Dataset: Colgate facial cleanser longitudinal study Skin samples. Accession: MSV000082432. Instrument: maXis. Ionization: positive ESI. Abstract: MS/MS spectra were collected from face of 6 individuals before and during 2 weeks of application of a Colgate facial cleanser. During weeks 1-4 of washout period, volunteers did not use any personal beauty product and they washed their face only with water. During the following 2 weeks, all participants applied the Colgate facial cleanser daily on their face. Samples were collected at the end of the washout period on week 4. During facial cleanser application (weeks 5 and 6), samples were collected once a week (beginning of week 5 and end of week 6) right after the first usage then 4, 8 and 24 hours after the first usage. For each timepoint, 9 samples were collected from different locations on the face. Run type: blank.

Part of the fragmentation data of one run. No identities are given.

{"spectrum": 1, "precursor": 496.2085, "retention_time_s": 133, "moz": [185.081, 317.108, 347.150, 227.098, 223.085, 297.117, 317.137, 375.139, 377.106, 251.142, 281.109, 209.066, 386.667, 241.154, 178.052, 179.062, 197.093, 300.125, 250.121, 176.054, 348.146, 365.137, 279.143, 275.078, 337.097, 215.055, 277.082, 310.156], "height": [100, 24, 18, 16, 15, 15, 15, 14, 14, 14, 14, 14, 14, 14, 13, 12, 12, 12, 11, 11, 10, 10, 10, 10, 10, 9, 9, 9]}

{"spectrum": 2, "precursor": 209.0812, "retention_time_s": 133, "moz": [164.067, 182.091, 95.085, 167.102, 150.100], "height": [100, 96, 94, 92, 35]}

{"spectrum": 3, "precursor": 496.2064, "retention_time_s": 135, "moz": [185.077, 317.118, 209.082, 227.090, 251.125, 85.033, 197.088, 133.049, 181.079, 311.061, 347.124, 318.163, 268.132, 152.051, 493.192, 210.087, 311.152, 154.062, 441.062, 452.117, 87.046, 279.112, 223.088, 299.154, 170.091, 224.114, 264.163, 227.136], "height": [100, 41, 36, 23, 16, 15, 14, 13, 13, 12, 12, 12, 11, 11, 11, 11, 11, 10, 10, 10, 10, 10, 9, 9, 9, 9, 9, 9]}

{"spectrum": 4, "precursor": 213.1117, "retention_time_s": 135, "moz": [167.072, 195.100, 213.109, 163.074, 135.077, 150.060, 153.095, 180.076, 168.078, 99.075, 174.943, 194.151, 196.897], "height": [100, 76, 64, 46, 28, 22, 19, 13, 12, 12, 7, 5, 5]}

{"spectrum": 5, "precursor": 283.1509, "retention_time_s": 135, "moz": [283.148, 281.132, 265.142, 281.091, 101.033, 247.244, 244.240, 237.244, 109.095, 97.058, 169.088, 243.227, 198.136, 201.143, 267.139, 264.140, 183.120, 223.206, 263.095, 211.129, 111.076, 249.137, 265.099, 161.104, 144.084, 225.123, 231.123, 241.011], "height": [100, 20, 17, 15, 13, 12, 12, 12, 11, 11, 11, 11, 10, 10, 10, 9, 9, 9, 9, 8, 8, 7, 7, 7, 7, 7, 7, 6]}

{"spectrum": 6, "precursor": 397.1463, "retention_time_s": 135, "moz": [397.146, 167.069, 223.077, 330.137, 235.094, 246.057, 173.062, 231.079, 233.142, 285.186, 209.088, 352.173, 234.084, 109.030, 211.094, 278.158, 265.099, 185.060, 327.201, 337.104, 225.062], "height": [100, 23, 12, 12, 11, 11, 9, 9, 9, 9, 8, 8, 7, 7, 7, 6, 6, 6, 5, 5, 5]}

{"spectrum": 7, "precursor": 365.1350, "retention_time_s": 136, "moz": [167.069, 342.212, 185.078, 105.039, 197.103, 106.023, 282.116, 223.079, 253.071, 348.336, 300.134, 302.039, 258.090, 310.171, 321.147, 223.120, 200.990, 254.162, 360.164, 267.152, 363.265, 333.130, 309.108], "height": [100, 42, 40, 35, 33, 33, 33, 32, 32, 32, 32, 32, 30, 30, 29, 27, 26, 26, 24, 24, 23, 18, 18]}

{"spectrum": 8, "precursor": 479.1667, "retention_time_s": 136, "moz": [185.077, 209.078, 281.097, 227.089, 317.118, 299.106, 197.079, 194.055, 251.086, 167.068, 311.108, 263.088, 228.092, 133.045, 186.080, 282.099, 210.085, 182.057, 221.081, 293.097, 312.111, 184.071, 318.121, 275.090, 170.052, 195.059, 97.029, 300.115], "height": [100, 88, 70, 66, 30, 29, 27, 26, 23, 16, 16, 14, 13, 12, 11, 8, 8, 7, 7, 7, 5, 5, 5, 5, 5, 5, 4, 4]}

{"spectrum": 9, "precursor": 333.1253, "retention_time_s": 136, "moz": [167.068, 149.057, 137.056, 303.115, 165.050, 168.067, 331.216, 296.132, 105.029, 122.032, 180.076, 253.088, 254.126, 229.149, 331.108, 172.071, 138.061, 186.079, 303.042, 201.080, 257.105, 213.163, 333.123, 201.006, 249.104, 183.052, 216.978, 251.084], "height": [100, 57, 39, 28, 18, 14, 12, 11, 9, 9, 9, 9, 8, 8, 8, 8, 7, 7, 7, 7, 7, 7, 6, 6, 6, 6, 5, 5]}

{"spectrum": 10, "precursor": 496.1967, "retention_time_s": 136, "moz": [185.077, 251.120, 227.089, 317.117, 170.055, 209.079, 299.105, 281.102, 347.128, 194.048, 178.057, 179.061, 249.104, 186.077, 253.097, 301.049, 115.041, 403.082, 283.143, 210.079, 269.092, 153.130, 330.075, 145.094, 166.071, 259.080, 252.129, 182.991], "height": [100, 15, 12, 12, 12, 11, 9, 9, 8, 6, 5, 4, 4, 4, 4, 3, 3, 3, 3, 3, 3, 3, 3, 3, 3, 3, 3, 3]}

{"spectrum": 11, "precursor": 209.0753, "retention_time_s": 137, "moz": [209.076, 194.049, 179.024, 195.050, 178.064, 191.092, 190.082, 179.051, 167.157, 127.068, 191.018, 191.127, 159.045, 163.036, 191.169, 194.811], "height": [100, 33, 28, 16, 16, 14, 12, 12, 11, 11, 11, 11, 10, 9, 8, 3]}

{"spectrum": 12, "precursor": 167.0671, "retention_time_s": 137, "moz": [167.068, 107.073, 137.052, 121.093, 163.065], "height": [100, 23, 22, 17, 6]}

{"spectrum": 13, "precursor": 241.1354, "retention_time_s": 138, "moz": [241.135, 225.149, 223.129, 198.107, 183.170, 187.112, 167.030, 99.042, 131.110, 205.203, 104.908, 171.128, 207.136, 139.066, 198.078, 223.095, 131.076], "height": [100, 24, 23, 22, 19, 19, 18, 17, 16, 15, 14, 14, 13, 11, 10, 8, 4]}

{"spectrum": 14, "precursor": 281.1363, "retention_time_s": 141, "moz": [281.138, 265.139, 279.124, 223.094, 123.113, 263.242, 265.098, 245.163, 86.095, 241.223, 177.087, 251.073, 279.090, 205.085, 133.100, 112.124, 231.053, 187.106, 137.059, 143.018, 263.030, 87.041, 97.102, 153.089, 143.073, 193.128, 199.115, 177.049], "height": [100, 20, 12, 6, 6, 5, 4, 4, 4, 3, 3, 3, 3, 3, 3, 3, 3, 3, 3, 3, 3, 3, 3, 3, 3, 3, 3, 3]}

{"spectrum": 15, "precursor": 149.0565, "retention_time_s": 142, "moz": [149.063, 149.096, 148.114], "height": [100, 13, 13]}

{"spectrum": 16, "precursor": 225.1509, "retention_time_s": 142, "moz": [225.150, 207.141, 123.121, 207.102, 208.147, 151.083, 209.079, 167.079, 85.033, 135.084, 124.126, 189.133, 202.982, 97.103, 109.070, 209.120, 121.104, 181.046, 207.066, 143.107, 181.086, 177.979, 177.057, 125.136, 167.109, 144.087, 207.213, 167.055], "height": [100, 83, 64, 59, 47, 43, 36, 34, 33, 33, 31, 31, 31, 26, 26, 26, 24, 23, 23, 21, 20, 20, 19, 18, 18, 17, 16, 11]}

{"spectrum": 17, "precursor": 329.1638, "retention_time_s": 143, "moz": [107.049, 149.097, 327.087, 215.108, 327.149, 173.062, 207.106, 215.074, 211.082, 275.136, 108.056, 253.100, 153.079, 233.098, 293.140, 217.058, 221.097, 177.060, 273.121, 181.023, 295.148, 175.041, 197.106, 286.278, 299.096, 176.044, 189.100, 327.187], "height": [100, 57, 56, 44, 44, 41, 30, 27, 26, 26, 25, 24, 23, 23, 22, 20, 19, 18, 17, 16, 15, 15, 14, 14, 14, 13, 13, 12]}

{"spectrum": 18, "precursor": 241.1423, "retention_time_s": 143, "moz": [241.142, 207.137, 157.047, 223.141, 151.085, 141.173, 143.113, 95.086, 147.114, 181.161, 224.123, 127.117, 206.130, 177.144, 223.065, 135.085, 137.085, 196.070, 165.090, 179.111, 163.067, 181.113, 183.104, 207.008, 157.133], "height": [100, 19, 14, 14, 13, 13, 13, 12, 11, 11, 11, 11, 10, 10, 9, 8, 8, 8, 7, 7, 6, 6, 6, 6, 2]}

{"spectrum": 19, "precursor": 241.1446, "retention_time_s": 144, "moz": [97.098, 165.041, 105.079, 207.081, 185.169, 157.132, 205.194, 195.101, 211.118, 181.100, 225.174, 114.049, 159.084, 99.048, 167.098, 125.098, 225.109, 177.064, 223.118, 223.138], "height": [100, 68, 65, 60, 55, 53, 51, 50, 48, 47, 46, 45, 42, 37, 37, 36, 30, 28, 26, 21]}

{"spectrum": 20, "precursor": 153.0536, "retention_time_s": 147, "moz": [153.052, 93.031, 125.062, 125.001, 111.033, 93.066], "height": [100, 28, 11, 8, 7, 7]}

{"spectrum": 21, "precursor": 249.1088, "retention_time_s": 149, "moz": [249.107, 187.070, 159.073, 175.077, 201.020, 161.090, 203.094, 160.089, 141.069, 198.062, 204.068, 158.070, 163.062, 188.115, 191.061, 160.062, 190.105, 247.134, 189.038, 222.039, 237.013, 189.074, 231.102, 218.080, 206.085, 215.091, 188.070, 189.094], "height": [100, 13, 11, 8, 8, 7, 7, 6, 6, 5, 5, 5, 5, 5, 5, 4, 4, 4, 4, 4, 4, 4, 4, 4, 4, 3, 3, 3]}

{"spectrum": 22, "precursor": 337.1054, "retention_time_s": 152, "moz": [337.110, 169.090, 249.152, 318.151, 174.071, 335.121, 167.102, 194.979, 266.177, 277.163, 177.132, 235.090, 192.096, 317.076, 272.064, 235.134, 318.104, 252.089, 181.120, 267.206, 318.225], "height": [100, 13, 11, 10, 10, 10, 9, 9, 8, 8, 8, 8, 7, 7, 7, 7, 7, 6, 5, 4, 3]}

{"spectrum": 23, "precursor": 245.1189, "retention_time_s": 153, "moz": [203.063, 211.140, 185.090, 187.075, 209.142, 227.122, 181.049, 184.116, 208.151, 187.110, 216.019, 159.083, 209.160, 170.083, 217.119, 225.153, 130.074, 185.051, 191.101, 169.063, 117.079], "height": [100, 64, 62, 39, 36, 32, 29, 29, 28, 27, 26, 23, 23, 22, 22, 19, 17, 17, 17, 16, 7]}

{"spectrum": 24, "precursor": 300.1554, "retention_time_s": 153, "moz": [245.121, 203.075, 149.060, 191.099, 173.095, 246.135, 185.068, 121.062, 263.119, 185.088, 149.107, 171.073, 191.061, 282.085, 221.075, 298.165, 99.080, 187.086, 246.103, 204.106, 145.072, 135.049, 183.094, 171.114, 192.110, 139.064, 166.081, 181.098], "height": [100, 60, 57, 37, 26, 23, 20, 19, 15, 15, 14, 14, 14, 13, 12, 12, 12, 11, 11, 10, 10, 9, 9, 9, 9, 8, 8, 8]}

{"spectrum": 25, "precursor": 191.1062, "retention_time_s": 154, "moz": [131.058, 149.068, 173.092, 150.068, 167.988, 136.070, 175.069, 119.057, 121.106, 123.975, 174.096, 107.044, 93.075], "height": [100, 90, 50, 43, 27, 26, 23, 23, 22, 19, 19, 18, 16]}

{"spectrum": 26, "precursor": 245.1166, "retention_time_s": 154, "moz": [245.113, 227.111, 203.076, 139.070, 173.056, 188.079, 177.050, 93.069, 211.128, 185.086, 226.111, 119.093, 228.105, 165.054, 165.089, 232.069, 204.060, 221.073, 187.067, 192.186, 218.050, 208.173, 172.098, 193.152, 197.030], "height": [100, 31, 26, 20, 18, 18, 17, 17, 16, 14, 14, 13, 13, 12, 12, 12, 12, 12, 11, 10, 9, 4, 4, 3, 3]}

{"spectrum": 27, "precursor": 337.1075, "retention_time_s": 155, "moz": [337.105, 163.982, 290.093, 235.106, 168.073, 285.076, 161.109, 283.165, 318.179, 109.104, 177.052, 335.104, 166.093, 335.203, 321.180, 172.132, 239.131, 335.171, 311.197, 137.063, 173.073, 299.131, 303.166, 317.162, 320.173, 261.154, 300.158, 300.179], "height": [100, 16, 14, 11, 11, 11, 10, 9, 9, 9, 9, 9, 9, 9, 8, 7, 7, 7, 7, 7, 7, 7, 7, 6, 6, 6, 6, 6]}

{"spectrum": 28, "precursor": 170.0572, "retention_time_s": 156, "moz": [170.058, 153.083, 155.032, 151.116, 97.063, 101.029], "height": [100, 25, 23, 21, 19, 15]}

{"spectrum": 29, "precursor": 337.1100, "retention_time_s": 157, "moz": [249.118, 321.168, 197.121, 234.104, 161.050, 245.104, 292.195, 215.107, 249.047, 245.079, 165.096, 272.166, 271.096, 278.157, 207.077, 319.123, 110.977, 289.069, 303.182, 311.066, 219.136, 290.095, 163.107, 335.157, 307.080, 295.200], "height": [100, 61, 59, 55, 52, 50, 49, 47, 47, 44, 43, 42, 38, 37, 35, 34, 32, 30, 29, 28, 27, 27, 26, 26, 22, 16]}

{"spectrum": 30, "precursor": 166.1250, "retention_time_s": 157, "moz": [166.125, 121.117, 161.998, 163.106, 109.098], "height": [100, 19, 12, 6, 5]}
